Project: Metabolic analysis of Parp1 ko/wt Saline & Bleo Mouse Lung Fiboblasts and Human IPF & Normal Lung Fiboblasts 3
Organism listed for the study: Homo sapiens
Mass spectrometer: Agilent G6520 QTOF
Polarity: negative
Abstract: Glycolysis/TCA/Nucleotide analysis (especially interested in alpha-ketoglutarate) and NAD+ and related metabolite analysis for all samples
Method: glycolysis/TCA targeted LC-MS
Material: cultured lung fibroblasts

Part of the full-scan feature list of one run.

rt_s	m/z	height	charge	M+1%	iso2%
1760	709.933	6.0e2	-	-	-
1760	151.054	5.9e2	-	-	-
1760	981.600	5.8e2	-	-	-
1760	257.816	5.7e2	-	-	-
1760	211.060	4.7e2	-	-	-
1761	130.087	8.5e2	-	-	-
1761	271.088	6.8e2	-	-	-
1761	299.004	6.2e2	-	-	-
1761	186.973	6.1e2	-	-	-
1761	92.926	5.0e2	-	-	-
1763	177.039	7.2e2	-	-	-
1763	309.172	5.7e2	-	-	-
1763	255.820	5.2e2	-	-	-
1763	423.096	5.0e2	-	-	-
1764	271.160	6.7e2	-	-	-
1764	269.241	6.3e2	-	-	-
1764	209.070	6.0e2	-	-	-
1764	279.233	5.9e2	-	-	-
1765	121.031	1.1e3	-	-	-
1765	271.083	6.0e2	-	-	-
1765	351.220	4.9e2	-	-	-
1765	211.066	4.7e2	-	-	-
1766	174.985	6.8e2	-	-	-
1766	364.886	5.3e2	-	-	-
1766	982.324	5.1e2	-	-	-
1767	994.016	6.4e2	-	-	-
1767	897.010	5.5e2	-	-	-
1767	183.009	5.1e2	-	-	-
1768	691.979	1.0e3	-	-	-
1768	807.992	8.7e2	-	-	-
1768	199.167	5.8e2	-	-	-
1768	223.021	5.3e2	-	-	-
1768	174.058	4.7e2	-	-	-
1769	380.988	5.7e2	-	-	-
1769	257.236	5.4e2	-	-	-
1770	274.053	6.6e2	-	-	-
1770	1007.999	6.5e2	-	-	-
1770	132.997	5.2e2	-	-	-
1771	152.936	4.7e2	-	-	-
1772	263.054	8.5e2	-	-	-
